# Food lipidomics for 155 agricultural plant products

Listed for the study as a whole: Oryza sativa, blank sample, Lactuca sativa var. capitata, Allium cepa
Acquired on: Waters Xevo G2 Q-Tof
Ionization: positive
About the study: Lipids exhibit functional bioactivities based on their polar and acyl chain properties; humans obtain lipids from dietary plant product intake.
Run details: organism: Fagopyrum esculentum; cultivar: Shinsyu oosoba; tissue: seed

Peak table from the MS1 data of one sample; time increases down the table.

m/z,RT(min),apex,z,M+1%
253.1793,2.40,1.0e3,-,-
129.1033,2.40,9.0e2,-,-
271.2763,2.40,7.0e2,-,-
130.1613,2.40,6.4e2,-,-
179.1079,2.40,9.7e2,-,-
580.3912,2.40,9.5e2,-,-
285.1688,2.40,8.2e2,-,-
311.1851,2.40,7.8e2,-,-
567.3759,2.40,6.0e2,-,-
211.0936,2.41,9.2e2,-,-
550.3828,2.41,7.6e2,-,-
271.1546,2.41,7.3e2,-,-
237.1537,2.41,7.2e2,-,-
354.3431,2.41,6.7e2,-,-
311.2956,2.41,1.3e3,-,-
195.1021,2.41,8.9e2,-,-
439.3603,2.41,8.1e2,-,-
151.0998,2.41,6.6e2,-,-
139.0492,2.42,1.4e3,-,-
190.9605,2.42,1.0e3,-,-
255.1963,2.42,6.8e2,-,-
457.3533,2.42,6.4e2,-,-
293.1883,2.42,6.0e2,-,-
251.1884,2.42,1.1e3,-,-
187.0959,2.42,9.4e2,-,-
274.1649,2.42,9.4e2,-,-
188.9576,2.43,1.4e3,-,-
311.2901,2.43,1.1e3,-,-
392.3097,2.43,8.9e2,-,-
522.3550,2.43,7.3e2,-,-
416.3337,2.43,6.8e2,-,-
391.2846,2.43,1.6e3,-,-
353.3397,2.43,1.3e3,-,-
169.1264,2.43,8.5e2,-,-
117.0900,2.43,6.5e2,-,-
127.0740,2.43,1.6e3,-,-
171.1024,2.43,1.2e3,-,-
213.1144,2.43,1.1e3,-,-
246.1706,2.43,9.3e2,-,-
269.1740,2.44,1.2e3,-,-
387.1216,2.44,1.1e3,-,-
533.3549,2.44,1.1e3,-,-
267.1495,2.44,1.1e3,-,-
243.1227,2.44,8.5e2,-,-
146.9818,2.44,8.2e2,-,-
218.1380,2.44,7.1e2,-,-
101.0580,2.44,6.9e2,-,-
185.0806,2.44,6.5e2,-,-
296.2576,2.44,1.5e3,-,-
385.1297,2.44,1.0e3,-,-
301.2094,2.44,6.3e2,-,-
157.0869,2.45,1.3e3,-,-
155.1065,2.45,1.2e3,-,-
269.1372,2.45,9.3e2,-,-
318.1884,2.45,8.7e2,-,-
283.2621,2.45,8.6e2,-,-
387.1303,2.45,8.2e2,-,-
245.1372,2.45,6.4e2,-,-
524.3581,2.45,6.4e2,-,-
567.3875,2.45,6.2e2,-,-
317.1766,2.45,5.9e2,-,-
255.1591,2.45,1.2e3,-,-
195.1089,2.45,7.8e2,-,-
228.1972,2.46,1.8e3,-,-
229.1439,2.46,1.5e3,-,-
167.1044,2.46,1.5e3,-,-
197.1187,2.46,9.7e2,-,-
195.1389,2.46,9.3e2,-,-
262.1663,2.46,9.0e2,-,-
255.1902,2.46,8.2e2,-,-
139.0785,2.46,7.6e2,-,-
121.1227,2.46,7.6e2,-,-
280.1595,2.46,7.2e2,-,-
115.0735,2.46,7.0e2,-,-
151.0967,2.46,6.1e2,-,-
255.1303,2.47,8.7e2,-,-
141.1295,2.47,6.4e2,-,-
260.1495,2.48,1.2e3,-,-
227.2020,2.48,7.5e2,-,-
109.1005,2.48,6.7e2,-,-
181.1230,2.48,6.6e2,-,-
354.2966,2.49,1.4e3,-,-
269.1773,2.50,8.6e2,-,-
199.0975,2.50,6.1e2,-,-
171.1473,2.51,1.2e3,-,-
209.1128,2.51,1.0e3,-,-
139.0753,2.51,8.0e2,-,-
187.0932,2.51,6.7e2,-,-
188.9598,2.51,1.6e3,-,-
228.1999,2.51,1.6e3,-,-
129.1022,2.51,9.8e2,-,-
293.1765,2.51,7.6e2,-,-
256.2659,2.51,6.9e2,-,-
245.1408,2.51,6.6e2,-,-
280.1624,2.52,7.6e2,-,-
167.1071,2.52,1.1e3,-,-
197.1169,2.52,1.1e3,-,-
267.1498,2.52,8.2e2,-,-
354.3376,2.53,1.3e3,-,-
169.1234,2.53,6.6e2,-,-
255.1604,2.53,1.1e3,-,-
253.1477,2.53,1.0e3,-,-
228.1308,2.53,6.3e2,-,-
225.1115,2.53,1.1e3,-,-
246.1710,2.53,9.5e2,-,-
241.1049,2.53,6.7e2,-,-
244.1568,2.53,6.4e2,-,-
111.0805,2.53,6.4e2,-,-
197.1525,2.54,1.0e3,-,-
276.1431,2.54,7.4e2,-,-
295.1909,2.54,6.9e2,-,-
211.0905,2.54,6.7e2,-,-
195.1231,2.54,6.3e2,-,-
139.0533,2.54,6.9e2,-,-
141.0937,2.54,6.6e2,-,-
237.1447,2.54,6.0e2,-,-
354.2648,2.55,1.2e3,-,-
353.3423,2.55,1.2e3,-,-
171.1520,2.55,1.1e3,-,-
288.1819,2.55,1.0e3,1,23
282.2782,2.55,1.6e3,-,-
185.1144,2.55,7.3e2,-,-
227.1982,2.55,7.1e2,-,-
683.5426,2.55,6.9e2,-,-
271.1914,2.55,6.5e2,-,-
188.9542,2.56,1.5e3,-,-
239.1293,2.56,1.3e3,-,-
683.5300,2.56,7.1e2,-,-
566.3753,2.56,6.2e2,-,-
271.1524,2.56,6.0e2,-,-
313.2727,2.56,1.5e3,-,-
139.0494,2.56,1.4e3,-,-
348.3115,2.56,1.3e3,-,-
274.1655,2.56,1.0e3,-,-
418.3247,2.56,9.3e2,-,-
251.1233,2.56,7.2e2,-,-
253.1420,2.57,9.3e2,-,-
418.3390,2.57,6.1e2,-,-
190.9580,2.57,1.8e3,-,-
458.3281,2.57,9.3e2,-,-
146.9770,2.57,7.2e2,-,-
303.2906,2.57,6.6e2,-,-
458.3216,2.57,1.1e3,-,-
209.1152,2.57,1.0e3,-,-
674.4600,2.57,8.6e2,1,39
429.3130,2.57,8.6e2,-,-
257.1408,2.57,8.5e2,-,-
255.1268,2.57,6.6e2,-,-
197.1538,2.57,6.3e2,-,-
243.1244,2.58,7.4e2,-,-
137.0972,2.58,7.3e2,-,-
428.3144,2.58,1.4e3,-,-
215.1271,2.58,8.9e2,-,-
255.1529,2.59,1.3e3,-,-
311.2905,2.59,1.1e3,-,-
129.1044,2.59,7.8e2,-,-
185.1176,2.60,1.0e3,-,-
601.4214,2.60,9.1e2,-,-
199.1668,2.60,7.0e2,-,-
237.1488,2.60,6.4e2,-,-
271.2740,2.60,1.3e3,-,-
269.1382,2.60,1.0e3,-,-
288.1846,2.60,8.3e2,-,-
594.4178,2.61,1.3e3,-,-
251.1846,2.61,1.3e3,-,-
374.3148,2.61,8.5e2,-,-
600.4121,2.61,1.6e3,-,-
267.1247,2.61,8.3e2,-,-
380.2892,2.61,8.1e2,-,-
241.1478,2.61,6.6e2,-,-
228.1963,2.62,1.8e3,-,-
229.1445,2.62,1.4e3,-,-
260.1476,2.62,1.3e3,-,-
358.3142,2.62,7.2e2,-,-
199.0953,2.62,6.7e2,-,-
195.1198,2.62,7.5e2,-,-
271.1969,2.63,6.6e2,-,-
165.0957,2.63,6.2e2,-,-
111.0819,2.64,8.7e2,-,-
197.1203,2.64,7.9e2,-,-
304.1782,2.64,6.7e2,-,-
579.3789,2.64,6.0e2,-,-
139.0523,2.64,9.4e2,-,-
288.1799,2.64,7.7e2,-,-
271.1561,2.64,7.5e2,-,-
358.3064,2.64,1.5e3,-,-
121.1226,2.64,1.0e3,-,-
363.3035,2.64,9.6e2,-,-
267.1580,2.64,9.5e2,-,-
165.0921,2.64,7.7e2,-,-
127.0768,2.64,6.5e2,-,-
239.1272,2.65,9.4e2,-,-
195.1398,2.65,6.9e2,-,-
205.0867,2.65,1.5e3,-,-
253.1435,2.65,9.7e2,-,-
153.0921,2.65,9.1e2,-,-
195.1033,2.65,8.3e2,-,-
340.2871,2.65,7.7e2,-,-
157.0885,2.66,8.5e2,-,-
276.1437,2.66,8.2e2,-,-
241.1441,2.66,7.2e2,-,-
363.3097,2.68,1.3e3,-,-
246.1673,2.68,7.7e2,-,-
218.1375,2.68,7.1e2,-,-
311.2930,2.68,6.5e2,-,-
267.1178,2.68,6.1e2,-,-
229.1420,2.70,1.0e3,-,-
109.0991,2.70,6.6e2,-,-
181.0806,2.70,6.4e2,-,-
171.1471,2.70,1.4e3,-,-
269.1735,2.70,1.0e3,-,-
260.1547,2.70,9.6e2,-,-
237.1481,2.70,7.2e2,-,-
199.1002,2.70,6.4e2,-,-
309.2235,2.70,6.2e2,-,-
524.3917,2.71,9.4e2,-,-
209.1175,2.71,9.6e2,-,-
288.1871,2.71,8.3e2,-,-
121.1248,2.71,6.7e2,-,-
223.1362,2.71,6.1e2,-,-
223.1233,2.72,1.1e3,-,-
338.3458,2.72,8.1e2,-,-
179.1032,2.72,7.6e2,-,-
227.1958,2.72,7.4e2,-,-
155.1073,2.72,1.8e3,-,-
201.1101,2.72,1.4e3,-,-
255.1592,2.72,1.3e3,-,-
269.2457,2.72,1.1e3,-,-
119.0901,2.72,1.0e3,-,-
356.3116,2.72,8.9e2,-,-
245.1383,2.72,8.4e2,-,-
187.0936,2.72,7.3e2,-,-
255.1264,2.72,6.2e2,-,-
205.0888,2.73,1.2e3,-,-
115.0767,2.73,7.8e2,-,-
241.1403,2.73,7.4e2,-,-
235.1682,2.73,7.0e2,-,-
271.1879,2.73,6.6e2,-,-
127.0760,2.73,6.5e2,-,-
394.2148,2.73,1.4e3,-,-
211.0966,2.73,8.8e2,-,-
253.1402,2.73,8.1e2,-,-
271.2713,2.73,1.2e3,-,-
201.1139,2.73,1.2e3,-,-
171.0998,2.73,1.1e3,-,-
283.2629,2.73,1.0e3,-,-
185.0814,2.73,7.7e2,-,-
213.1077,2.74,1.1e3,-,-
205.0835,2.74,9.1e2,-,-
195.1315,2.74,7.4e2,-,-
234.1309,2.74,6.9e2,-,-
197.1538,2.74,1.1e3,-,-
257.1366,2.74,6.2e2,-,-
274.1721,2.74,6.2e2,-,-
599.4385,2.75,9.9e2,-,-
241.1435,2.75,8.4e2,-,-
246.1355,2.75,7.9e2,-,-
427.3647,2.75,6.1e2,-,-
155.0730,2.75,6.5e2,-,-
394.2091,2.75,6.0e2,-,-
193.1504,2.76,8.4e2,-,-
157.0801,2.76,6.8e2,-,-
113.0621,2.76,6.2e2,-,-
246.1709,2.76,8.1e2,-,-
304.2330,2.76,7.2e2,-,-
404.3091,2.77,1.3e3,-,-
387.1450,2.77,1.1e3,-,-
311.2919,2.77,9.7e2,-,-
276.1487,2.77,7.3e2,-,-
225.1502,2.77,7.1e2,-,-
241.1471,2.77,6.3e2,-,-
151.1128,2.77,6.2e2,-,-
389.1441,2.77,1.2e3,-,-
243.1230,2.77,9.9e2,-,-
394.2152,2.77,8.5e2,-,-
338.3350,2.77,1.6e3,-,-
444.3766,2.77,1.2e3,-,-
171.1514,2.78,1.2e3,-,-
111.0864,2.78,6.2e2,-,-
260.1473,2.79,1.3e3,-,-
197.1581,2.79,7.3e2,-,-
257.1386,2.79,6.7e2,-,-
288.1857,2.79,6.5e2,-,-
179.1085,2.79,6.3e2,-,-
227.2034,2.79,9.1e2,-,-
262.1675,2.79,8.6e2,-,-
244.1902,2.79,7.2e2,-,-
223.1317,2.79,6.6e2,-,-
221.1526,2.79,6.0e2,-,-
255.1591,2.80,1.2e3,-,-
111.0809,2.80,9.0e2,-,-
138.0891,2.80,7.8e2,-,-
139.0459,2.80,7.2e2,-,-
156.1039,2.80,1.3e3,-,-
185.1151,2.80,8.6e2,-,-
339.3422,2.80,7.7e2,-,-
229.1067,2.80,7.6e2,-,-
181.0863,2.80,6.7e2,-,-
167.0332,2.80,6.5e2,-,-
113.0601,2.80,6.0e2,-,-
383.3292,2.81,1.0e3,-,-
213.1491,2.81,7.6e2,-,-
269.1753,2.81,6.6e2,-,-
197.1178,2.81,9.0e2,-,-
139.0757,2.81,7.6e2,-,-
421.3516,2.81,7.1e2,-,-
225.1498,2.81,6.4e2,-,-
223.1364,2.81,6.3e2,-,-
420.3315,2.82,6.5e2,-,-
267.1376,2.82,6.1e2,-,-
146.9809,2.82,6.0e2,-,-
237.1523,2.82,9.0e2,-,-
255.1230,2.82,7.4e2,-,-
397.3331,2.82,6.0e2,-,-
269.2474,2.83,1.3e3,-,-
157.0876,2.83,9.0e2,-,-
137.1006,2.83,6.2e2,-,-
284.2915,2.83,9.6e2,-,-
169.1209,2.83,7.0e2,-,-
211.1012,2.83,6.6e2,-,-
419.3120,2.83,6.4e2,-,-
187.0994,2.83,6.1e2,-,-
318.1883,2.83,7.8e2,-,-
185.0814,2.83,6.3e2,-,-
338.3409,2.84,1.4e3,-,-
119.0915,2.84,1.1e3,-,-
288.1781,2.85,9.5e2,-,-
182.1870,2.85,6.6e2,-,-
420.3157,2.85,6.3e2,-,-
229.1439,2.85,1.2e3,-,-
271.1508,2.85,8.4e2,-,-
218.1373,2.85,7.3e2,-,-
195.0989,2.85,7.3e2,-,-
123.0802,2.86,1.1e3,-,-
213.1453,2.86,8.8e2,-,-
253.1430,2.86,8.4e2,-,-
239.1268,2.86,6.9e2,-,-
102.0923,2.86,6.1e2,-,-
129.1031,2.87,1.2e3,-,-
227.2071,2.87,6.6e2,-,-
362.3036,2.87,1.2e3,1,37
255.1572,2.87,9.8e2,-,-
101.0606,2.87,9.7e2,-,-
251.1269,2.87,7.4e2,-,-
362.3162,2.87,6.1e2,-,-
280.1608,2.88,7.2e2,-,-
195.1404,2.88,6.5e2,-,-
461.3444,2.89,1.2e3,-,-
127.0751,2.89,8.1e2,-,-
187.1003,2.89,7.1e2,-,-
260.1463,2.90,1.1e3,-,-
443.3665,2.90,8.6e2,-,-
193.1440,2.90,7.6e2,-,-
262.1647,2.90,8.4e2,-,-
211.0974,2.90,7.6e2,-,-
239.1305,2.91,1.2e3,-,-
193.1487,2.91,8.7e2,-,-
225.1145,2.91,1.1e3,-,-
193.1238,2.91,8.6e2,-,-
183.1393,2.91,6.8e2,-,-
181.0852,2.92,6.8e2,-,-
255.1612,2.92,1.5e3,-,-
237.1823,2.92,7.5e2,-,-
244.1550,2.93,1.3e3,-,-
137.0959,2.93,8.9e2,-,-
269.1392,2.93,8.2e2,-,-
253.1465,2.94,1.0e3,-,-
119.0902,2.94,8.3e2,-,-
199.1686,2.94,7.0e2,-,-
338.3337,2.94,6.7e2,-,-
287.2257,2.94,6.6e2,-,-
244.1900,2.94,1.7e3,-,-
171.1487,2.94,1.3e3,-,-
141.0935,2.94,1.1e3,-,-
318.1936,2.94,8.6e2,-,-
246.1675,2.94,8.5e2,-,-
179.1084,2.94,6.6e2,-,-
109.0635,2.94,6.4e2,-,-
260.1496,2.95,1.3e3,-,-
201.1103,2.95,1.2e3,-,-
215.1282,2.95,7.4e2,-,-
225.1518,2.95,8.8e2,-,-
228.1326,2.95,7.1e2,-,-
121.1252,2.95,1.2e3,-,-
274.1617,2.95,9.7e2,-,-
469.3825,2.95,7.6e2,1,48
384.3447,2.96,9.4e2,-,-
283.1610,2.96,7.7e2,-,-
171.1010,2.96,1.3e3,-,-
269.1426,2.96,1.0e3,-,-
127.0764,2.96,6.6e2,-,-
205.0863,2.97,1.3e3,-,-
185.1185,2.97,1.2e3,-,-
213.1132,2.97,1.2e3,-,-
443.3749,2.97,7.3e2,-,-
217.1085,2.97,6.9e2,-,-
279.2266,2.97,1.1e3,-,-
171.1526,2.97,8.7e2,-,-
271.1963,2.97,8.1e2,-,-
195.1395,2.97,7.9e2,-,-
